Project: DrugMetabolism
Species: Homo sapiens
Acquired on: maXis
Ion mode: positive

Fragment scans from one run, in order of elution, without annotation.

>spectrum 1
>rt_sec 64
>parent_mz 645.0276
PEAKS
135.003 100
203.055 87
386.993 81
390.879 65
440.855 57
453.044 76
465.951 78
493.892 81
640.989 43

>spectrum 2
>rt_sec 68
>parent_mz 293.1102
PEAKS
114.053 9
132.066 38
160.060 100
161.065 14
167.041 13
171.972 9
175.032 7
188.079 13
214.906 9
247.095 8

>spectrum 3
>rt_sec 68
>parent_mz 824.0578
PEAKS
203.052 93
461.852 6
587.438 5
600.815 5
622.022 5
627.827 5
643.948 7
644.012 100
645.018 12
782.458 7

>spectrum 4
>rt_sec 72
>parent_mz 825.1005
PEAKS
203.053 60
386.890 4
505.926 4
644.009 100
645.004 14

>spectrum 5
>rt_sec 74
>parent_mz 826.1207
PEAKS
203.053 73
205.092 7
622.029 39
623.028 6
644.009 100
645.012 16
740.087 4

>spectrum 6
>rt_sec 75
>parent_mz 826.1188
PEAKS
188.070 18
203.052 38
205.096 21
206.102 9
573.470 5
622.029 73
623.024 8
644.012 100
645.015 5

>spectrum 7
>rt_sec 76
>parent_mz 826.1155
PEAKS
188.070 20
203.050 46
205.099 24
540.005 5
547.042 5
611.042 6
622.032 66
643.948 5
644.010 100
645.012 9

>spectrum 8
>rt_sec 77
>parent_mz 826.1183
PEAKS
188.069 28
203.049 36
204.061 21
205.103 23
206.105 9
622.027 100
623.043 23
624.043 11
644.009 94
645.012 16

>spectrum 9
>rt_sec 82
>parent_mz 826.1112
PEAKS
188.070 38
203.052 38
205.097 40
206.095 9
446.025 6
622.028 100
623.030 26
643.928 7
644.010 79
645.025 13

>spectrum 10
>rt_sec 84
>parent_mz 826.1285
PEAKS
188.071 15
203.054 32
204.061 4
205.098 40
206.103 5
540.411 5
622.029 100
623.028 25
644.015 70
645.014 8

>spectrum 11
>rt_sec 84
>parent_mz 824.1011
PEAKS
144.078 5
188.070 17
203.052 40
205.099 34
206.098 7
600.863 4
622.027 100
623.017 9
644.011 85
645.019 12

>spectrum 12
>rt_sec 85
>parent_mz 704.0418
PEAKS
317.983 10
358.885 11
422.932 11
434.224 8
447.000 8
496.951 8
543.917 10
644.014 100
645.013 21
646.008 28
